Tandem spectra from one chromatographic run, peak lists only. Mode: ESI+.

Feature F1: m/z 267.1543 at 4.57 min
-----
101.0536/6
121.0680/10
143.1118/6
153.0943/14
169.0570/2
173.1227/7
178.9974/6
192.1071/8
205.1479/5
215.1362/6
230.1656/9
233.1709/17
245.0675/6
249.1533/9
251.1076/7
251.1378/7
251.2027/10
267.1557/100
-----

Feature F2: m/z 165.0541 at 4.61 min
-----
95.0823/7
121.0316/40
123.0828/5
139.0240/7
165.0524/100
-----

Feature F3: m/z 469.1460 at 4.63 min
-----
110.1041/7
111.1250/9
127.0688/13
137.1300/10
167.0993/8
183.0930/8
193.0787/9
233.0765/21
234.1081/6
245.0488/9
245.1284/7
254.1055/8
259.1027/7
261.0263/7
261.1041/71
262.1065/11
265.2055/8
285.1549/9
301.0089/7
301.1369/6
302.1544/10
311.1470/9
337.1058/14
338.0735/7
347.0850/9
352.2159/7
389.2032/8
391.2184/9
401.1558/11
407.1491/7
416.2931/9
437.2898/7
451.2911/10
467.1831/8
467.2579/29
469.1404/100
-----

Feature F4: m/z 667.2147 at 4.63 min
-----
93.0456/4
163.0701/3
163.1072/4
167.0816/4
177.0959/4
177.1294/4
181.0443/4
191.0618/4
199.1450/4
217.0804/6
219.1449/4
227.1051/5
227.1429/4
245.1490/4
309.1671/5
323.1432/6
324.1449/4
333.1772/4
335.1871/4
337.0441/6
337.1008/77
338.1070/8
351.1759/6
351.2034/9
353.0978/100
353.2006/4
353.2347/4
354.0933/19
365.0990/5
365.1364/7
367.1769/4
382.2834/4
597.2464/4
609.3298/5
665.3281/4
665.3979/5
-----

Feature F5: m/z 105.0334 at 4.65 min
-----
95.0501/19
105.0329/100
-----

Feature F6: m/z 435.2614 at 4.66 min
-----
171.0921/26
179.0954/27
179.1413/36
180.1147/24
199.1494/28
203.1334/18
227.1310/27
229.1454/32
233.0789/19
235.0843/16
249.1064/20
251.1208/18
259.1163/18
261.0771/36
261.1051/23
265.1239/18
283.0034/30
285.0659/27
316.1930/19
317.1288/17
317.1782/33
319.1306/18
322.1702/18
331.1844/15
337.1590/26
338.2034/18
346.2738/27
353.1275/30
369.2453/21
400.7787/21
401.2983/18
415.2028/35
415.2654/32
417.2683/37
433.2040/67
433.2542/100
-----

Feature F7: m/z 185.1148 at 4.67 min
-----
99.0381/13
108.0569/4
111.0444/14
121.0755/10
144.1364/18
167.0756/9
185.1122/100
-----

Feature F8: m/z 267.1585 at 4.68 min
-----
85.1033/100
95.0750/97
101.0599/55
105.0351/100
123.0994/85
135.1296/77
209.1019/85
221.1887/77
240.0085/34
243.0365/51
251.1864/40
253.1867/65
265.1463/68
-----

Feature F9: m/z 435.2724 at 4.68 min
-----
95.0248/5
125.0981/6
157.0916/5
164.9867/5
167.0969/6
187.0696/5
209.1148/5
217.1411/5
225.1172/7
227.1815/6
233.0805/5
245.0321/5
245.1712/5
246.1307/9
266.1860/7
268.1066/5
287.2007/8
297.1810/7
315.1949/5
319.1428/5
319.2001/6
319.2291/4
335.1815/6
375.1363/8
393.2105/6
399.2267/8
415.2853/5
416.2736/7
417.2091/7
418.2806/5
419.2364/5
432.1985/6
433.1212/12
433.2135/25
433.2729/15
435.2709/100
-----

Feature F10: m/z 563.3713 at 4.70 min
-----
143.0863/3
147.0816/3
163.1213/3
194.9821/2
197.1041/3
213.1034/4
227.1285/4
231.1255/3
233.0799/9
240.1371/3
256.1446/3
261.1134/4
265.0178/3
285.0673/2
322.1693/3
337.1014/8
338.0985/4
345.1907/4
353.0971/32
354.1060/6
365.1374/5
369.0460/3
369.2003/3
371.1306/3
386.2292/3
387.1929/4
421.2670/3
447.2695/4
506.3192/3
525.1889/3
544.2933/3
560.3192/6
561.2523/5
561.3360/13
561.3856/4
563.3735/100
-----

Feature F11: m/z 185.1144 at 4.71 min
-----
170.0222/31
185.1158/100
-----

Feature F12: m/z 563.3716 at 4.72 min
-----
92.0373/2
125.0911/2
151.0745/2
156.0872/2
175.1366/2
183.1176/2
185.0774/2
227.1277/6
229.0834/2
233.0825/3
245.1437/4
247.1239/3
251.1209/5
261.1138/9
265.2617/2
279.1596/3
312.1963/2
321.1421/3
323.1633/2
323.1827/4
337.0945/10
338.0958/3
351.0852/3
351.2114/2
353.0987/8
361.0893/2
363.2212/2
365.1380/2
373.2297/2
393.2293/2
489.2726/3
505.2887/3
544.3344/2
560.2960/2
561.3428/11
563.3718/100
-----

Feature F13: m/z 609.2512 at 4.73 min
-----
83.0485/7
145.0484/8
165.0784/7
166.0575/7
179.0325/9
213.0426/8
227.1517/7
231.1465/7
261.1080/15
262.0985/8
281.1270/8
287.0848/8
292.1387/7
293.0743/7
308.1802/7
315.1114/8
337.1108/18
339.1173/7
351.2551/8
353.1058/11
363.2184/7
365.1372/18
366.1363/16
399.0570/7
447.2202/7
451.2736/7
456.1569/8
489.2044/15
549.2452/12
550.2194/8
551.2249/7
593.3605/13
607.2334/8
607.2825/8
607.3094/9
609.2532/100
-----

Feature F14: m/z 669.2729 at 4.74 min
-----
96.0554/2
135.0786/2
143.0880/2
165.1003/2
167.0745/2
169.0994/5
171.1230/2
191.1114/2
193.1214/2
209.1282/3
225.1273/2
227.1437/12
228.1274/2
231.1059/2
287.1633/5
309.1352/4
337.0589/2
337.1154/4
338.1032/2
353.0744/3
353.1075/3
353.1749/2
365.1286/2
369.1728/3
419.1319/2
429.1877/7
430.2029/2
489.2131/6
490.1979/2
549.2310/13
550.2356/7
609.1475/2
609.2455/17
610.2586/8
667.3983/2
669.2736/100
-----

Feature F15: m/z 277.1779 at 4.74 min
-----
93.0726/77
99.9869/87
151.1436/47
158.0331/100
178.0941/69
218.0955/93
229.9899/80
230.1120/72
233.0565/60
233.0929/56
241.1648/60
241.1950/39
243.1987/84
-----

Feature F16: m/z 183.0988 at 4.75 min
-----
97.9643/11
113.9579/12
125.0926/9
159.9099/4
159.9708/9
160.9488/12
160.9716/10
167.1471/11
183.0993/100
-----

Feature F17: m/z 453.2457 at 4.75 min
-----
97.0988/7
125.0867/12
139.0396/8
143.0879/7
163.0719/10
163.1138/8
168.0897/8
172.0747/8
177.1554/8
181.1258/7
193.0936/8
209.0848/9
218.0293/9
227.1462/7
233.0749/13
241.1387/8
250.0080/9
251.1978/8
252.2316/8
261.0873/10
303.1231/8
306.0624/8
326.0229/8
335.1500/8
352.2202/7
380.1725/7
393.1654/8
395.1558/8
421.2310/7
421.2663/7
450.2149/8
450.3049/9
451.1279/10
451.1962/12
451.2663/44
453.2476/100
-----

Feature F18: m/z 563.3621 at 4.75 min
-----
80.0273/9
139.1097/7
155.0995/8
185.0515/7
185.0852/8
195.1020/7
227.1114/8
245.1516/7
249.0050/8
249.1432/9
259.0861/10
261.1078/22
266.0273/7
267.1546/8
269.1262/14
291.1192/7
317.1821/7
319.1925/8
321.2076/10
323.0708/7
324.1668/7
337.1014/22
351.2222/7
353.0942/10
365.1397/11
371.1552/9
373.2146/11
447.2585/9
448.2854/9
489.3046/8
528.3204/9
546.3821/7
561.2417/8
561.2936/9
561.3547/32
563.3603/100
-----

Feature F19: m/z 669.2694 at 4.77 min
-----
81.0347/5
95.0541/6
169.1054/12
170.1094/2
177.0977/2
182.1052/2
185.1240/3
227.1384/10
245.1276/2
287.1644/6
288.1661/5
291.1157/4
337.1034/12
351.6910/2
353.0742/3
353.1038/5
365.1357/3
366.2047/3
369.1685/4
429.1861/6
430.1860/4
431.1219/3
433.2238/3
453.2059/3
489.1574/3
489.1964/5
490.2233/4
549.2344/15
550.1614/2
550.2352/7
609.1451/3
609.2542/21
610.2531/8
667.3129/3
667.3560/4
669.2689/100
-----

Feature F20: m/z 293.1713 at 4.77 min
-----
119.0932/19
123.0286/9
123.0431/10
133.1030/9
143.1132/14
149.0469/12
178.9721/8
183.1001/23
195.1028/22
225.1331/8
235.1165/10
253.0126/8
271.0909/13
273.2066/15
275.1487/12
277.1682/9
290.1584/15
291.2633/14
293.1740/100
-----

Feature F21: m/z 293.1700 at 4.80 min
-----
93.0692/57
95.0403/34
123.0399/31
135.0762/62
137.0668/28
165.1334/30
187.0829/25
191.1106/55
193.1195/48
193.1363/48
195.1749/53
220.1104/44
223.1250/61
233.1194/63
235.0712/50
235.1284/36
251.1578/36
253.0676/34
257.2046/28
259.1635/54
265.0983/36
267.1236/32
273.1922/42
275.1991/24
277.2173/100
288.0694/55
291.1780/39
-----

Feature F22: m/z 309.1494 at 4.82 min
-----
83.0837/72
95.0434/98
97.0337/59
106.0797/74
129.0690/43
147.0348/45
155.0796/73
161.0595/74
162.0638/61
169.0875/61
170.0757/52
175.1237/89
183.0526/54
191.1367/57
205.0194/43
217.1494/62
225.0580/44
227.0985/71
235.0603/59
240.0867/60
245.1848/48
248.0468/54
249.1274/44
263.1115/50
263.1607/48
266.0946/60
268.1134/60
269.1426/100
271.0777/51
277.0476/90
280.1259/61
285.0720/79
291.1956/96
293.2017/60
307.1260/55
307.1714/68
-----

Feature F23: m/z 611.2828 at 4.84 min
-----
185.0974/3
199.1433/2
209.1204/2
210.1159/2
227.1019/2
227.1529/2
251.0821/2
267.1578/3
269.1326/3
294.2267/2
337.1100/2
363.1796/2
363.2086/3
365.0404/4
365.1350/100
365.1881/2
366.1385/20
367.1577/3
367.1830/3
367.2030/2
389.2007/2
416.8283/2
489.1796/4
489.2290/2
549.2310/3
608.3808/2
609.2097/4
609.2535/16
609.3229/3
609.3792/3
-----

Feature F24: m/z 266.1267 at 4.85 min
-----
84.0745/50
87.0466/60
89.0273/100
93.0613/38
107.0903/54
130.9996/62
145.0811/65
152.9946/45
163.0775/98
168.0560/41
168.1372/23
172.9758/42
173.0815/60
174.0876/41
176.9977/50
205.0953/86
205.1645/66
207.0427/45
224.0489/50
236.9687/32
237.0668/46
242.1032/39
247.0788/77
247.1623/53
248.1550/26
249.1173/34
-----

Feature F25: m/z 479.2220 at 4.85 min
-----
123.0730/3
137.0969/4
160.9897/3
173.0955/3
179.0921/4
189.0760/3
197.1473/2
207.0917/2
218.1391/3
221.1506/3
231.0952/5
233.0790/100
233.1470/2
233.1967/3
234.0815/15
243.0738/3
255.1057/5
267.1613/3
269.1358/16
280.2097/2
289.1937/2
323.1979/2
334.1735/2
344.2141/3
349.1610/3
387.1474/3
409.2547/3
419.2515/3
421.2354/2
423.2686/3
425.3120/4
430.2790/3
441.2605/2
443.2513/3
477.2627/4
477.3107/7
-----

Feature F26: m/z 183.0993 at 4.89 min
-----
159.9678/24
165.1191/7
172.9679/14
183.0992/100
-----

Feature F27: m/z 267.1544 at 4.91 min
-----
81.0763/10
87.0450/10
95.0876/14
117.0664/8
129.0922/10
139.0819/6
173.1132/7
208.1670/5
249.1498/6
251.1200/4
251.1628/4
253.1788/7
265.2271/6
267.1573/100
-----

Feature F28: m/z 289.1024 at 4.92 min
-----
127.1087/9
170.1294/12
188.0684/10
201.0356/12
209.0479/10
225.2191/8
233.0801/6
245.1245/10
247.2066/11
251.1801/13
253.1046/9
269.1781/16
272.1943/10
289.0992/100
-----

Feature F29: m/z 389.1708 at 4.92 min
-----
93.0637/47
99.0475/60
107.0747/40
109.1063/58
123.0830/65
151.0791/55
163.0929/100
191.1032/55
213.9814/51
214.0303/95
216.0113/68
217.1614/48
221.0872/47
223.1342/66
235.1175/47
246.2374/34
255.1826/47
265.2142/72
273.0830/51
279.2323/60
291.1593/67
304.1047/24
313.1809/40
329.1453/42
351.1642/61
353.1001/58
355.2287/42
369.0708/33
369.2489/24
373.2384/45
387.1627/59
-----

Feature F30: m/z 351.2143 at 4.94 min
-----
127.0787/9
163.0749/11
163.1116/7
180.0332/10
211.0487/8
217.0429/12
217.1258/10
217.1655/14
223.1640/7
227.1355/10
235.1435/8
235.1774/9
243.2032/9
263.0323/9
263.0667/10
273.1883/9
291.1902/10
305.1354/5
328.1649/10
333.2865/8
334.1869/9
335.1889/14
348.2012/11
349.0745/11
349.1942/46
351.2094/100
-----

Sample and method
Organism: Homo sapiens
MS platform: maXis
Extract: 80% methanol
Clinical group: deceased
Material: skin swab
Method: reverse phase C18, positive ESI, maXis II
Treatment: decomposition of donor body outdoors
Study: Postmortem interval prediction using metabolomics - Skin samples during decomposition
